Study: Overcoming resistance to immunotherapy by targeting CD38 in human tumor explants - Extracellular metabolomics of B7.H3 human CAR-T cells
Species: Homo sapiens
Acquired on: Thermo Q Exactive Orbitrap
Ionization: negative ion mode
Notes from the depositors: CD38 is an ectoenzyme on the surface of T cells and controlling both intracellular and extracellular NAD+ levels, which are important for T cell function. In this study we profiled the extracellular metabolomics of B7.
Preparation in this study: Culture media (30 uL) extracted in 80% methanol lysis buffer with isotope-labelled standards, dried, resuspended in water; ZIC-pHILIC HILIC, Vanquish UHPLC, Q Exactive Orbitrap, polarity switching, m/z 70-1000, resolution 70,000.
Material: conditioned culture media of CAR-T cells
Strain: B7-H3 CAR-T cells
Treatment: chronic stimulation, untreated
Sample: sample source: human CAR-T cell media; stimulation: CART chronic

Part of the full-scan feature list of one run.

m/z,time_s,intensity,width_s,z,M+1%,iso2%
115.003,340,2.5e5,14,-,-,-
276.931,340,2.1e5,26,-,-,-
310.096,341,6.0e5,42,-,-,-
200.061,341,5.4e5,24,-,-,-
80.965,341,3.4e5,29,-,-,-
220.064,342,2.8e5,10,-,-,-
198.954,343,4.8e5,54,-,-,-
122.967,343,2.7e5,28,-,-,-
135.066,343,2.1e5,17,-,-,-
333.091,344,9.3e5,10,-,-,-
98.024,347,6.0e5,55,-,-,-
89.047,348,7.3e5,8,-,-,-
89.003,348,4.6e5,6,-,-,-
298.913,348,2.7e5,28,-,-,-
90.030,349,2.0e5,5,-,-,-
187.109,350,3.6e5,14,-,-,-
187.069,350,2.4e5,15,-,-,-
231.068,350,2.3e5,24,-,-,-
114.024,351,9.0e5,18,-,-,-
187.025,352,2.7e5,18,-,-,-
261.078,354,6.1e5,17,-,-,-
131.093,354,5.8e5,15,-,-,-
89.015,354,4.6e5,10,-,-,-
256.028,354,3.2e5,34,-,-,-
186.975,354,2.9e5,17,-,-,-
89.040,354,2.1e5,47,-,-,-
245.030,355,2.4e6,42,-,-,-
130.048,355,6.5e5,8,-,-,-
444.940,355,2.5e5,20,-,-,-
175.024,356,2.4e6,52,1,9,-
130.083,356,1.8e6,18,-,-,-
231.048,356,6.2e5,18,-,-,-
336.898,356,3.5e5,9,-,-,-
242.101,356,2.7e5,52,-,-,-
130.094,357,1.8e6,13,-,-,-
366.963,357,9.7e5,28,-,-,-
130.079,357,7.4e5,13,-,-,-
130.049,357,5.1e5,9,-,-,-
267.073,357,4.7e5,14,-,-,-
130.077,357,4.4e5,18,-,-,-
365.035,357,2.0e5,8,-,-,-
271.974,358,8.0e5,21,-,-,-
178.072,358,7.8e5,16,-,-,-
130.126,358,7.3e5,15,-,-,-
154.947,358,5.5e5,32,-,-,-
170.079,358,4.9e5,21,-,-,-
128.071,358,3.8e5,54,-,-,-
392.959,358,3.0e5,14,-,-,-
151.061,358,2.8e5,55,-,-,-
171.029,358,2.4e5,13,-,-,-
266.998,358,2.3e5,7,-,-,-
237.004,359,6.3e5,32,-,-,-
198.040,359,6.3e5,17,-,-,-
229.082,359,5.2e5,14,-,-,-
130.071,359,5.1e5,13,-,-,-
130.096,359,4.0e5,17,-,-,-
236.008,359,3.3e5,22,-,-,-
179.056,359,2.4e5,17,-,-,-
130.080,360,1.1e6,17,-,-,-
246.033,360,3.1e5,20,-,-,-
290.982,360,2.8e5,23,-,-,-
131.084,362,1.4e6,18,-,-,-
287.989,362,1.0e6,23,-,-,-
89.034,362,6.5e5,6,-,-,-
130.104,362,6.2e5,16,-,-,-
289.985,362,5.7e5,18,-,-,-
192.001,362,5.1e5,68,-,-,-
294.993,362,4.5e5,17,-,-,-
324.092,362,2.7e5,14,-,-,-
243.050,362,2.6e5,28,-,-,-
299.057,362,2.6e5,13,-,-,-
327.100,362,2.5e5,9,-,-,-
199.170,362,2.4e5,42,-,-,-
141.018,362,2.4e5,5,-,-,-
132.035,362,2.2e5,21,-,-,-
89.021,363,2.4e6,22,-,-,-
116.071,363,1.5e6,17,-,-,-
348.952,363,1.3e6,18,1,21,-
262.097,363,1.2e6,13,1,19,45
403.068,363,7.9e5,21,1,15,-
272.972,363,5.7e5,21,-,-,-
161.009,363,3.5e5,20,-,-,-
170.997,363,3.5e5,21,-,-,-
402.072,363,2.7e5,22,-,-,-
255.014,363,2.5e5,14,-,-,-
372.970,363,2.4e5,23,-,-,-
269.978,364,2.1e6,21,-,-,-
187.033,364,1.9e6,29,-,-,-
89.002,364,7.8e5,9,-,-,-
191.019,364,6.2e5,44,-,-,-
367.068,364,4.9e5,10,-,-,-
230.052,364,3.9e5,17,-,-,-
226.996,364,3.3e5,14,-,-,-
176.092,364,3.0e5,20,-,-,-
154.051,364,2.9e5,59,-,-,-
171.139,364,2.5e5,13,-,-,-
217.083,364,2.4e5,16,-,-,-
344.975,365,5.1e5,20,-,-,-
201.040,365,3.5e5,16,-,-,-
314.982,365,3.1e5,22,-,-,-
189.004,365,2.7e5,21,-,-,-
352.088,365,2.4e5,15,-,-,-
242.139,365,2.0e5,13,-,-,-
269.050,366,4.0e5,16,-,-,-
298.989,366,3.6e5,18,-,-,-
91.028,367,2.3e6,67,-,-,-
145.014,367,1.7e6,39,-,-,-
337.041,367,3.9e5,26,-,-,-
347.956,367,3.9e5,20,-,-,-
301.019,367,3.4e5,16,-,-,-
149.047,368,4.9e5,7,-,-,-
187.112,368,4.3e5,16,-,-,-
406.098,368,2.4e5,10,-,-,-
375.074,368,2.1e5,21,-,-,-
261.061,370,5.3e5,45,-,-,-
177.040,370,2.6e5,22,-,-,-
277.056,370,2.2e5,21,-,-,-
99.008,371,3.9e5,33,-,-,-
141.019,371,3.3e5,22,-,-,-
169.014,371,2.7e5,15,-,-,-
89.021,372,2.4e6,28,-,-,-
151.040,372,2.1e5,20,-,-,-
217.052,373,2.2e6,6,-,-,-
298.989,373,2.1e6,6,-,-,-
289.037,373,2.0e6,11,-,-,-
225.064,373,1.8e6,17,-,-,-
109.040,373,1.8e6,5,-,-,-
135.031,373,1.6e6,8,-,-,-
106.041,373,1.6e6,6,-,-,-
188.060,373,1.6e6,9,-,-,-
275.057,373,1.1e6,22,-,-,-
246.066,373,8.4e5,17,-,-,-
261.042,373,8.0e5,9,-,-,-
89.001,373,7.0e5,17,-,-,-
169.098,373,6.7e5,9,-,-,-
219.077,373,6.2e5,13,-,-,-
925.719,373,6.2e5,8,-,-,-
172.018,373,6.1e5,7,-,-,-
243.031,373,5.6e5,37,-,-,-
232.924,373,5.1e5,10,-,-,-
214.052,373,5.1e5,10,-,-,-
359.079,373,4.8e5,29,-,-,-
139.051,373,4.7e5,10,-,-,-
203.092,373,4.4e5,14,-,-,-
122.024,373,4.3e5,25,-,-,-
179.056,373,4.2e5,13,-,-,-
110.036,373,3.6e5,13,-,-,-
123.056,373,3.6e5,13,-,-,-
190.009,373,3.5e5,36,-,-,-
243.066,373,3.5e5,34,-,-,-
130.041,373,3.1e5,25,-,-,-
148.991,374,4.0e5,9,-,-,-
165.991,374,2.6e5,36,-,-,-
241.038,374,2.2e5,13,-,-,-
137.024,374,2.2e5,25,-,-,-
187.053,375,1.7e6,28,-,-,-
157.051,375,7.5e5,6,-,-,-
133.031,375,5.2e5,61,-,-,-
137.035,375,4.9e5,8,-,-,-
285.085,375,3.2e5,13,-,-,-
113.035,375,3.0e5,11,-,-,-
302.000,376,9.2e5,31,-,-,-
89.033,376,5.5e5,9,-,-,-
188.036,376,4.6e5,16,-,-,-
288.040,376,3.2e5,16,-,-,-
233.030,376,3.2e5,39,-,-,-
142.066,376,3.1e5,15,-,-,-
204.079,376,2.3e5,18,-,-,-
302.051,378,1.6e6,24,1,19,-
128.029,378,5.9e5,11,-,-,-
429.154,378,5.3e5,10,-,-,-
355.110,378,2.7e5,18,-,-,-
149.043,378,2.5e5,16,-,-,-
309.026,378,2.1e5,36,-,-,-
192.998,379,2.1e6,64,-,-,-
116.050,379,9.6e5,18,-,-,-
128.030,379,7.7e5,13,-,-,-
322.040,379,6.8e5,11,-,-,-
385.025,379,4.1e5,21,-,-,-
392.960,379,2.3e5,16,-,-,-
142.998,380,1.7e6,16,-,-,-
211.008,380,6.1e5,63,-,-,-
299.068,380,5.4e5,20,-,-,-
319.077,380,3.9e5,16,-,-,-
158.061,380,2.3e5,18,-,-,-
354.107,381,1.2e6,18,-,-,-
374.115,381,3.4e5,14,-,-,-
307.066,381,2.8e5,44,-,-,-
321.044,381,2.7e5,22,-,-,-
210.012,381,2.5e5,15,-,-,-
100.040,382,3.5e5,25,-,-,-
128.039,383,1.1e6,24,-,-,-
89.033,383,4.5e5,9,-,-,-
321.065,383,4.2e5,23,-,-,-
142.998,385,1.4e6,8,-,-,-
89.027,386,1.8e6,13,1,12,-
89.034,386,5.0e5,9,-,-,-
89.028,386,4.8e5,23,-,-,-
301.041,386,3.3e5,23,-,-,-
187.071,386,2.8e5,18,-,-,-
128.030,387,9.1e5,14,-,-,-
257.077,387,4.0e5,20,-,-,-
186.974,387,3.6e5,14,-,-,-
303.001,387,3.5e5,13,-,-,-
295.033,387,2.5e5,7,-,-,-
127.997,387,2.4e5,9,-,-,-
89.002,388,5.5e5,11,-,-,-
224.027,388,2.7e5,14,-,-,-
349.125,388,2.4e5,10,-,-,-
130.082,388,2.1e5,12,-,-,-
207.013,388,2.1e5,12,-,-,-
121.050,389,2.1e6,14,-,-,-
155.001,389,1.3e6,44,-,-,-
225.024,389,1.0e6,12,-,-,-
323.041,389,6.7e5,12,-,-,-
283.068,389,2.9e5,35,-,-,-
187.108,389,2.3e5,10,-,-,-
239.139,389,2.2e5,32,-,-,-
293.068,389,2.1e5,8,-,-,-
240.050,390,2.6e5,41,-,-,-
181.071,391,2.2e6,13,1,6,-
89.033,391,3.8e5,9,-,-,-
251.094,391,2.8e5,13,-,-,-
147.047,393,3.9e5,14,-,-,-
232.020,393,2.7e5,27,-,-,-
127.996,393,2.5e5,39,-,-,-
122.024,393,2.1e5,5,-,-,-
254.015,394,1.5e6,36,-,-,-
430.084,395,2.3e5,24,-,-,-
89.027,396,1.0e6,10,-,-,-
123.902,396,2.1e5,42,-,-,-
202.119,397,3.5e5,16,-,-,-
155.001,400,1.3e6,28,-,-,-
128.031,404,4.3e5,8,-,-,-
357.937,408,3.4e5,21,1,22,-
234.994,408,2.2e5,27,-,-,-
306.057,410,3.4e5,15,-,-,-
236.004,410,2.9e5,34,-,-,-
153.030,411,2.4e5,19,-,-,-
209.949,414,8.4e5,13,1,12,17
243.899,414,5.2e5,12,-,-,-
240.901,414,3.4e5,13,-,-,-
146.082,415,6.6e5,19,1,8,-
99.006,415,4.6e5,39,-,-,-
270.101,415,3.9e5,64,-,-,-
382.968,416,2.1e5,14,-,-,-
339.927,417,3.8e5,22,-,-,-
231.943,417,2.0e5,15,-,-,-
201.025,419,8.7e5,17,-,-,-
141.017,419,8.1e5,36,-,-,-
297.990,419,3.8e5,19,-,-,-
341.120,421,3.3e5,8,-,-,-
449.014,421,2.7e5,15,-,-,-
363.102,421,2.1e5,3,-,-,-
364.037,422,8.6e5,9,-,-,-
188.092,422,5.9e5,12,-,-,-
307.066,422,5.5e5,10,-,-,-
217.082,422,3.5e5,8,-,-,-
515.061,422,2.8e5,5,-,-,-
430.084,423,2.1e6,6,1,20,-
227.960,423,1.9e6,6,-,-,-
320.062,423,1.2e6,6,-,-,-
302.051,423,1.1e6,6,-,-,-
210.038,423,8.9e5,9,-,-,-
408.089,423,7.9e5,6,-,-,-
302.000,423,6.2e5,7,-,-,-
327.996,423,6.1e5,7,-,-,-
581.108,423,4.9e5,5,-,-,-
429.149,423,3.8e5,6,-,-,-
380.011,423,2.3e5,7,-,-,-
323.061,424,2.2e6,7,1,11,-
324.033,424,1.2e6,9,-,-,-
295.033,424,1.2e6,8,-,-,-
142.998,424,8.9e5,13,-,-,-
163.024,424,7.7e5,7,-,-,-
196.061,424,7.3e5,6,-,-,-
317.044,424,6.9e5,5,-,-,-
362.018,424,5.5e5,6,-,-,-
221.066,424,4.9e5,7,-,-,-
206.067,424,4.8e5,8,-,-,-
339.123,424,4.5e5,9,-,-,-
201.113,424,4.2e5,6,-,-,-
177.040,424,4.0e5,10,-,-,-
283.085,424,3.8e5,5,-,-,-
116.035,424,3.4e5,11,-,-,-
365.135,424,2.6e5,14,-,-,-
469.100,425,2.2e6,6,-,-,-
126.019,425,2.0e6,6,-,-,-
201.040,425,2.0e6,8,-,-,-
146.045,425,2.0e6,8,-,-,-
291.035,425,1.8e6,8,1,15,-
439.089,425,1.7e6,6,-,-,-
335.061,425,1.3e6,16,-,-,-
226.083,425,1.2e6,6,-,-,-
246.061,425,1.1e6,6,-,-,-
319.047,425,9.6e5,5,-,-,-
275.057,425,8.9e5,5,-,-,-
417.067,425,7.8e5,6,-,-,-
83.014,425,7.6e5,8,-,-,-
156.030,425,7.5e5,5,-,-,-
363.056,425,6.5e5,5,-,-,-
303.053,425,6.3e5,7,-,-,-
438.093,425,6.2e5,5,-,-,-
293.114,425,5.5e5,7,-,-,-
468.103,425,5.2e5,6,-,-,-
292.082,425,5.1e5,7,-,-,-
369.007,425,5.1e5,8,-,-,-
317.068,425,4.9e5,6,-,-,-
251.003,425,4.8e5,5,-,-,-
73.029,425,4.7e5,8,-,-,-
169.086,425,4.1e5,5,-,-,-
82.030,425,4.0e5,8,-,-,-
273.061,425,3.8e5,9,-,-,-
293.014,425,3.5e5,6,-,-,-
210.088,425,3.4e5,7,-,-,-
243.050,425,3.2e5,8,-,-,-
301.056,425,3.2e5,6,-,-,-
203.067,425,3.1e5,5,-,-,-
91.740,425,2.9e5,8,-,-,-
213.040,425,2.7e5,11,-,-,-
170.993,425,2.5e5,7,-,-,-
214.035,425,2.5e5,8,-,-,-
187.024,426,2.4e6,9,-,-,-
365.035,426,2.1e6,7,1,11,-
128.027,426,1.5e6,9,-,-,-
259.129,426,1.4e6,9,-,-,-
128.018,426,1.4e6,5,-,-,-
139.998,426,1.1e6,6,-,-,-
259.045,426,1.0e6,7,-,-,-
228.098,426,9.0e5,8,-,-,-
305.051,426,7.7e5,8,-,-,-
98.024,426,6.3e5,50,-,-,-
331.067,426,6.2e5,10,-,-,-
163.061,426,5.9e5,6,-,-,-
191.031,426,5.9e5,10,-,-,-
203.019,426,5.6e5,8,-,-,-
111.020,426,5.4e5,8,-,-,-
193.035,426,4.7e5,7,-,-,-
285.024,426,4.4e5,5,-,-,-
235.045,426,4.2e5,8,-,-,-
347.042,426,3.9e5,3,-,-,-
389.053,426,3.4e5,8,-,-,-
174.016,426,3.2e5,10,-,-,-
152.035,426,2.4e5,12,-,-,-
199.097,426,2.0e5,14,-,-,-
155.001,427,1.1e6,8,-,-,-
317.018,427,6.6e5,6,-,-,-
329.051,427,6.4e5,10,-,-,-
274.056,427,6.3e5,11,-,-,-
165.991,427,6.1e5,11,-,-,-
149.045,427,5.5e5,8,-,-,-
212.017,427,4.1e5,9,-,-,-
377.072,427,3.9e5,13,-,-,-
283.067,427,3.8e5,8,-,-,-
247.045,427,3.7e5,20,-,-,-
342.043,427,3.1e5,3,-,-,-
368.029,427,3.1e5,5,-,-,-
168.077,429,1.7e6,10,-,-,-
383.046,429,1.2e6,9,1,14,-
116.066,429,7.1e5,8,-,-,-
172.025,429,6.8e5,8,-,-,-
273.042,429,2.8e5,7,-,-,-
273.025,429,2.1e5,9,-,-,-
114.056,430,2.0e6,5,-,-,-
199.024,430,1.8e6,10,1,11,-
146.966,430,1.3e6,7,-,-,-
116.067,430,1.0e6,5,-,-,-
289.056,430,7.0e5,13,1,22,-
330.063,430,3.9e5,14,-,-,-
116.105,430,2.9e5,5,-,-,-
381.030,430,2.4e5,10,-,-,-
256.236,430,2.2e5,78,-,-,-
159.010,431,1.9e6,7,-,-,-
180.033,431,1.3e6,9,-,-,-
205.035,431,5.2e5,12,-,-,-
158.014,431,4.8e5,6,-,-,-
178.054,431,4.4e5,7,-,-,-
239.019,431,3.3e5,14,-,-,-
171.041,431,2.7e5,15,-,-,-
254.015,432,1.3e6,12,-,-,-
117.068,432,6.0e5,12,-,-,-
359.062,432,3.9e5,15,-,-,-
339.104,432,3.1e5,9,-,-,-
276.044,432,2.9e5,12,-,-,-
369.046,432,2.8e5,8,-,-,-
121.082,432,2.8e5,6,-,-,-
427.133,432,2.2e5,7,-,-,-
158.082,432,2.2e5,18,-,-,-
200.020,432,2.1e5,10,-,-,-
283.118,433,1.0e6,10,1,12,-
215.067,433,8.5e5,15,1,12,-
245.030,433,8.4e5,17,-,-,-
236.004,433,3.6e5,13,-,-,-
159.066,434,1.8e6,9,1,9,-
277.024,434,3.2e5,7,-,-,-
307.112,434,2.8e5,10,-,-,-
197.045,434,2.5e5,12,-,-,-
161.009,435,1.9e6,8,1,7,-
170.996,435,1.5e6,9,-,-,-
115.059,435,1.3e6,5,-,-,-
